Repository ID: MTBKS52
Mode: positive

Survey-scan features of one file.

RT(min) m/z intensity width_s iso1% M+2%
10.61 366.127 5.4e1 9 - -
10.61 1044.924 5.3e1 4 - -
10.61 309.195 3.5e1 7 - -
10.61 286.108 3.4e1 5 - -
10.61 569.209 3.2e1 3 - -
10.61 1355.641 2.0e1 2 - -
10.61 1070.391 1.7e1 4 - -
10.61 1410.516 1.4e1 5 - -
10.62 243.205 6.4e1 8 - -
10.62 633.234 5.4e1 7 - -
10.62 269.167 2.9e1 5 - -
10.62 1381.054 2.7e1 4 - -
10.62 1382.555 2.5e1 4 - -
10.62 1382.076 2.3e1 5 85 -
10.62 279.224 2.2e1 7 - -
10.62 356.261 1.6e1 3 - -
10.63 673.250 7.3e1 8 43 -
10.63 1370.650 6.6e1 4 83 -
10.63 595.238 5.0e1 5 - -
10.64 595.252 3.9e1 4 - -
10.66 100.513 2.2e1 10 - -
10.66 115.968 1.9e1 5 - -
10.67 478.247 4.8e1 6 - -
10.67 617.196 2.9e1 8 - -
10.68 130.972 2.7e1 12 - -
10.69 139.993 2.0e1 7 - -
10.70 158.001 2.3e1 9 - -
10.71 540.277 5.4e1 4 - -
10.71 540.268 5.2e1 6 - -
10.72 492.242 7.1e1 7 - -
10.72 286.606 2.1e1 3 - -
10.73 452.214 4.8e1 7 - -
10.73 184.985 2.2e1 6 - -
10.75 287.612 2.1e1 6 - -
10.75 154.987 1.6e1 5 - -
10.75 130.017 1.6e1 4 - -
10.75 111.986 1.5e1 5 - -
10.77 100.515 2.4e1 6 - -
10.81 130.967 2.9e1 3 - -
10.82 128.957 2.7e1 8 - -
10.82 143.964 2.3e1 5 - -
10.82 112.520 1.3e1 12 - -
10.82 158.005 2.9e1 17 - -
10.84 100.512 2.3e1 8 - -
10.85 139.988 3.6e1 12 - -
10.86 130.013 1.7e1 4 - -
10.90 776.378 1.3e1 6 - -
10.92 115.971 1.9e1 4 - -
10.92 317.194 1.3e1 2 - -
10.93 110.023 3.1e1 51 - -
10.93 101.074 1.3e1 6 - -
10.93 184.982 2.2e1 11 - -
10.93 113.019 1.6e1 28 - -
10.94 130.970 2.3e1 7 - -
10.94 1017.452 2.2e1 6 - -
10.94 1046.449 2.0e1 3 - -
10.95 186.959 2.5e1 11 - -
10.96 578.242 4.0e1 10 - -
10.97 154.995 1.6e1 3 - -
10.98 111.524 2.2e1 3 - -
10.99 141.964 5.8e1 6 - -
10.99 775.370 3.1e1 7 - -
11.00 617.228 2.7e1 7 - -
11.00 130.973 2.4e1 6 - -
11.01 331.119 2.1e1 6 - -
11.02 578.253 4.3e1 4 - -
11.02 333.126 2.5e1 4 - -
11.02 184.988 1.8e1 5 - -
11.03 595.245 4.1e1 4 - -
11.04 430.865 2.5e1 7 - -
11.04 776.389 1.3e1 4 - -
11.04 113.968 4.8e1 23 - -
11.05 140.997 2.1e1 7 - -
11.05 696.365 1.3e1 7 - -
11.06 701.320 2.5e1 4 - -
11.06 558.139 1.4e1 4 - -
11.08 499.292 1.3e1 7 - -
11.09 115.969 2.8e1 18 - -
11.09 100.515 2.5e1 18 - -
11.09 130.012 1.6e1 10 - -
11.10 143.965 2.7e1 5 - -
11.12 469.211 2.3e1 9 - -
11.13 494.292 2.5e1 13 - -
11.13 506.227 2.2e1 5 - -
11.14 559.144 2.4e1 4 - -
11.14 130.009 1.5e1 5 - -
11.14 154.994 1.4e1 4 - -
11.15 487.224 6.1e1 5 - -
11.15 487.215 5.3e1 8 - -
11.16 527.203 5.3e1 4 - -
11.16 291.184 5.1e1 5 24 -
11.17 505.229 7.3e1 10 - -
11.17 558.135 2.0e1 5 - -
11.18 139.992 3.1e1 13 - -
11.18 335.241 1.8e1 6 - -
11.19 128.951 2.1e1 9 - -
11.20 113.970 3.4e1 5 - -
11.20 480.263 3.4e1 4 - -
11.20 1015.212 1.4e1 4 - -
11.21 1014.964 2.0e1 6 - -
11.21 240.102 1.9e1 2 - -
11.21 112.965 1.4e1 3 - -
11.22 452.225 3.7e1 3 - -
11.22 500.241 2.0e1 5 - -
11.22 1352.290 1.7e1 6 - -
11.22 522.899 1.5e1 4 - -
11.23 1352.957 1.8e1 7 - -
11.24 130.971 2.1e1 10 - -
11.24 619.206 2.0e1 4 - -
11.24 288.619 1.5e1 5 - -
11.25 143.966 2.0e1 6 - -
11.25 112.522 1.3e1 3 - -
11.26 412.190 3.1e1 8 - -
11.26 1014.469 1.4e1 7 - -
11.27 634.145 2.0e1 4 - -
11.28 113.970 4.2e1 15 - -
11.29 141.969 4.4e1 5 - -
11.30 596.264 3.8e1 6 - -
11.30 128.953 2.2e1 3 - -
11.30 287.622 1.5e1 3 - -
11.31 633.161 5.4e1 11 - -
11.31 186.965 3.0e1 10 - -
11.31 158.003 2.3e1 5 - -
11.31 100.017 1.3e1 3 - -
11.31 287.112 1.3e1 4 - -
11.31 632.153 4.4e1 5 - -
11.31 568.200 2.3e1 3 - -
11.32 775.370 2.6e1 6 - -
11.32 1352.940 1.8e1 3 - -
11.32 140.997 1.7e1 3 - -
11.33 635.162 6.7e1 2 - -
11.33 532.309 5.5e1 5 - -
11.33 601.216 4.8e1 11 51 -
11.33 440.255 2.0e1 6 - -
11.34 261.214 6.1e1 9 - -
11.34 263.231 3.5e1 3 - -
11.34 568.189 3.0e1 5 - -
11.34 111.524 2.4e1 11 - -
11.35 539.270 2.6e1 3 - -
11.35 143.961 1.9e1 7 - -
11.36 532.317 5.4e1 8 - -
11.36 279.221 1.5e1 7 - -
11.36 309.204 1.3e1 5 - -
11.37 128.956 2.3e1 7 - -
11.37 158.000 2.3e1 4 - -
11.38 130.970 2.0e1 12 - -
11.39 696.366 5.4e1 6 - -
11.39 489.229 4.1e1 3 - -
11.39 139.991 3.1e1 11 - -
11.40 546.328 5.5e1 5 - -
11.40 101.074 1.3e1 5 - -
11.41 560.342 6.6e1 8 - -
11.41 1052.521 3.0e1 3 - -
11.41 1026.445 1.7e1 3 - -
11.42 1051.541 5.7e1 5 - -
11.42 259.198 4.5e1 4 - -
11.42 955.495 7.5e1 8 - -
11.42 507.244 5.6e1 4 - -
11.42 293.203 3.1e1 4 - -
11.43 482.292 5.7e1 9 - -
11.43 563.138 2.5e1 4 - -
11.43 562.155 1.7e1 6 - -
11.44 155.006 1.7e1 3 - -
11.45 392.167 3.0e1 4 - -
11.45 508.244 2.3e1 4 - -
11.45 143.962 1.9e1 4 - -
11.46 529.220 5.1e1 5 - -
11.47 528.218 5.0e1 8 - -
11.47 559.136 4.1e1 6 - -
11.47 413.189 2.7e1 6 - -
11.47 410.165 2.6e1 3 - -
11.48 461.250 2.7e1 5 - -
11.48 111.527 2.2e1 7 - -
11.48 1080.438 1.9e1 3 - -
11.48 1039.587 7.1e1 8 60 -
11.48 1024.504 6.3e1 6 - -
11.48 998.538 5.4e1 5 - -
11.48 1011.430 4.4e1 5 - -
11.48 110.023 2.3e1 11 - -
11.48 501.250 1.7e1 3 - -
11.48 1047.506 1.6e1 5 - -
11.49 259.201 5.0e1 5 - -
11.49 1026.524 4.0e1 4 - -
11.49 956.514 3.8e1 5 - -
11.49 229.042 3.7e1 7 - -
11.49 1065.342 2.3e1 9 - -
11.49 158.001 1.7e1 4 - -
11.50 983.467 7.5e1 8 - -
11.50 1009.407 3.9e1 7 56 -
11.50 601.216 2.9e1 4 - -
11.50 581.252 2.4e1 4 - -
11.50 600.130 1.3e1 5 - -
11.51 505.222 7.6e1 11 - -
11.51 529.216 5.9e1 5 - -
11.51 259.194 5.6e1 7 - -
11.51 1011.446 4.4e1 5 - -
11.51 633.148 3.5e1 5 - -
11.51 525.234 1.7e1 3 - -
11.52 540.725 2.6e1 5 - -
11.53 1077.407 2.9e1 4 - -
